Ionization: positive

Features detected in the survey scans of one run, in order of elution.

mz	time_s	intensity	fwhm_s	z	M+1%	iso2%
427.383	854	3.9e1	7	-	-	-
443.339	854	3.5e1	4	-	-	-
426.404	854	3.4e1	6	-	-	-
615.482	854	5.0e1	7	-	-	-
396.340	854	4.5e1	3	-	-	-
482.407	855	1.0e2	32	-	-	-
443.329	855	4.9e1	8	-	-	-
366.322	855	4.6e1	11	-	-	-
483.402	855	3.8e1	8	-	-	-
165.991	855	3.4e1	6	-	-	-
572.443	855	5.0e1	5	-	-	-
475.405	855	3.3e1	4	-	-	-
661.228	856	1.1e2	10	-	-	-
496.428	856	6.5e1	4	-	-	-
223.990	856	6.2e1	12	-	-	-
703.539	856	4.5e1	11	-	-	-
476.429	856	4.4e1	4	-	-	-
571.460	856	5.7e1	30	-	-	-
462.414	856	4.7e1	6	-	-	-
421.351	856	4.2e1	10	-	-	-
529.444	856	4.1e1	3	-	-	-
141.984	857	7.3e1	10	-	-	-
556.442	857	4.3e1	2	-	-	-
659.509	857	4.8e1	9	-	-	-
439.402	857	3.8e1	4	-	-	-
452.405	858	1.0e2	20	-	-	-
661.222	858	6.0e1	7	-	-	-
377.326	858	4.6e1	4	-	-	-
450.401	858	4.5e1	4	-	-	-
672.538	858	3.7e1	5	-	-	-
426.412	858	3.6e1	14	-	-	-
614.486	858	1.2e2	18	-	-	-
151.951	858	3.9e1	29	-	-	-
380.328	858	3.8e1	3	-	-	-
556.432	859	4.1e1	5	-	-	-
394.341	859	3.2e1	6	-	-	-
527.439	859	4.9e1	23	-	-	-
600.463	859	3.7e1	7	-	-	-
615.494	860	5.3e1	8	-	-	-
466.431	860	6.4e1	7	-	-	-
151.954	860	3.1e1	6	-	-	-
526.432	861	1.2e2	34	-	-	-
143.962	861	8.1e1	10	-	-	-
102.127	861	4.1e1	9	-	-	-
396.344	861	3.9e1	4	-	-	-
379.300	861	3.4e1	4	-	-	-
411.356	861	3.1e1	9	-	-	-
510.420	862	3.6e1	4	-	-	-
747.561	862	3.2e1	3	-	-	-
101.071	862	6.6e1	73	-	-	-
439.397	862	4.2e1	7	-	-	-
110.018	862	4.1e1	20	-	-	-
142.995	862	3.5e1	4	-	-	-
451.395	862	3.3e1	4	-	-	-
529.428	863	3.7e1	4	-	-	-
528.417	863	6.8e1	21	-	-	-
149.023	863	3.9e1	42	-	-	-
394.344	863	3.5e1	13	-	-	-
379.310	863	3.3e1	5	-	-	-
478.437	864	5.0e1	5	-	-	-
149.957	864	4.6e1	6	-	-	-
443.334	864	4.3e1	12	-	-	-
144.984	864	3.3e1	4	-	-	-
465.392	864	4.3e1	3	-	-	-
284.908	864	3.8e1	5	-	-	-
422.371	864	3.8e1	4	-	-	-
394.348	864	3.4e1	4	-	-	-
448.394	864	3.2e1	7	-	-	-
165.989	864	3.1e1	26	-	-	-
572.446	865	5.5e1	6	-	-	-
487.372	865	3.8e1	13	-	-	-
427.383	865	6.0e1	11	-	-	-
746.560	865	5.4e1	9	-	-	-
540.437	866	4.4e1	10	-	-	-
421.349	866	4.3e1	8	-	-	-
144.987	866	3.2e1	8	-	-	-
716.551	867	3.4e1	5	-	-	-
484.385	867	8.9e1	23	1	39	-
496.428	867	6.9e1	6	-	-	-
243.886	867	6.0e1	29	-	-	-
284.913	867	4.1e1	9	-	-	-
377.327	867	3.9e1	8	-	-	-
153.953	867	3.1e1	12	-	-	-
438.386	868	9.4e1	13	-	-	-
141.981	868	8.7e1	3	-	-	-
335.280	868	4.3e1	10	-	-	-
584.486	868	3.5e1	4	-	-	-
465.405	869	4.5e1	7	-	-	-
571.467	869	4.8e1	11	-	-	-
790.605	869	3.6e1	3	-	-	-
410.357	870	6.9e1	29	-	-	-
223.986	870	6.1e1	12	-	-	-
476.420	870	5.1e1	12	-	-	-
408.364	870	6.3e1	26	-	-	-
424.368	871	6.9e1	4	-	-	-
101.072	871	7.0e1	8	-	-	-
380.332	871	4.2e1	11	-	-	-
396.337	872	4.8e1	12	-	-	-
335.273	872	4.5e1	7	-	-	-
556.445	872	4.6e1	10	-	-	-
570.461	873	1.0e2	22	-	-	-
141.985	873	6.9e1	8	-	-	-
450.403	873	5.3e1	11	-	-	-
426.408	873	3.5e1	5	-	-	-
716.549	873	3.1e1	10	-	-	-
490.436	873	5.3e1	8	-	-	-
513.418	873	3.1e1	5	-	-	-
424.375	874	7.4e1	21	-	-	-
746.571	874	5.1e1	7	-	-	-
401.286	874	3.7e1	10	-	-	-
438.396	874	7.4e1	7	-	-	-
462.405	874	4.4e1	11	-	-	-
485.385	874	3.4e1	4	-	-	-
615.490	874	3.3e1	3	-	-	-
536.516	874	3.2e1	8	-	-	-
478.442	875	5.3e1	6	-	-	-
367.190	875	3.6e1	6	-	-	-
465.412	876	5.6e1	9	-	-	-
488.416	876	4.7e1	4	-	-	-
439.394	876	4.1e1	4	-	-	-
530.456	876	3.9e1	8	-	-	-
564.547	876	3.8e1	5	-	-	-
412.389	876	3.2e1	6	-	-	-
476.419	876	5.9e1	9	-	-	-
672.524	876	4.3e1	13	-	-	-
144.980	877	3.6e1	4	-	-	-
451.402	877	3.2e1	4	-	-	-
496.421	877	5.5e1	6	-	-	-
548.509	877	4.3e1	6	-	-	-
674.475	878	4.9e1	6	-	-	-
542.430	878	4.8e1	13	-	-	-
556.444	878	5.5e1	3	-	-	-
659.518	878	4.2e1	7	-	-	-
379.306	879	3.8e1	3	-	-	-
366.318	879	5.4e1	11	-	-	-
145.955	879	4.0e1	23	-	-	-
442.439	879	3.2e1	4	-	-	-
452.412	880	9.7e1	16	-	-	-
454.437	880	6.0e1	8	-	-	-
475.410	880	5.8e1	16	-	-	-
702.533	880	5.8e1	9	-	-	-
512.416	880	5.0e1	28	-	-	-
421.353	880	4.7e1	14	-	-	-
422.366	880	4.6e1	8	-	-	-
571.456	880	4.3e1	10	-	-	-
552.541	880	4.2e1	12	-	-	-
548.502	880	4.0e1	4	-	-	-
502.439	880	3.6e1	13	-	-	-
514.427	880	3.4e1	11	-	-	-
500.412	880	3.3e1	8	-	-	-
286.911	880	3.2e1	10	-	-	-
313.904	880	3.1e1	12	-	-	-
464.415	880	7.1e1	9	-	-	-
494.469	880	5.0e1	9	-	-	-
479.424	880	4.1e1	6	-	-	-
481.455	880	3.8e1	7	-	-	-
790.590	880	3.6e1	11	-	-	-
527.432	881	4.2e1	11	-	-	-
573.463	881	3.4e1	4	-	-	-
141.982	881	7.8e1	4	-	-	-
408.361	881	6.4e1	11	-	-	-
638.310	881	4.1e1	6	-	-	-
488.408	881	3.5e1	4	-	-	-
534.495	881	3.5e1	13	-	-	-
450.398	882	4.6e1	4	-	-	-
443.330	882	4.1e1	7	-	-	-
419.344	882	3.9e1	11	-	-	-
423.349	882	3.8e1	6	-	-	-
380.329	882	3.6e1	4	-	-	-
578.563	882	3.4e1	4	-	-	-
456.452	882	3.3e1	6	-	-	-
241.887	882	3.2e1	7	-	-	-
284.914	882	5.4e1	9	-	-	-
490.441	882	5.1e1	11	-	-	-
508.483	882	4.5e1	9	-	-	-
659.509	882	3.2e1	2	-	-	-
637.305	883	7.8e1	9	-	-	-
438.387	883	7.8e1	9	-	-	-
468.383	883	4.8e1	7	-	-	-
516.455	883	3.5e1	6	-	-	-
513.421	883	3.4e1	5	-	-	-
491.440	883	3.2e1	5	-	-	-
482.409	883	8.0e1	5	-	-	-
396.333	883	4.8e1	12	-	-	-
485.391	883	4.5e1	9	-	-	-
530.465	883	4.4e1	8	-	-	-
550.531	883	4.2e1	4	-	-	-
436.389	883	3.6e1	5	-	-	-
536.522	883	3.2e1	4	-	-	-
556.454	884	5.7e1	6	-	-	-
494.461	884	5.2e1	3	-	-	-
394.355	884	3.2e1	4	-	-	-
716.551	884	3.1e1	4	-	-	-
256.263	884	1.2e2	14	-	-	-
478.427	884	8.8e1	8	-	-	-
529.441	884	5.2e1	8	-	-	-
571.469	884	4.4e1	4	-	-	-
484.385	885	9.8e1	18	-	-	-
571.457	885	4.5e1	5	-	-	-
504.453	885	5.2e1	18	-	-	-
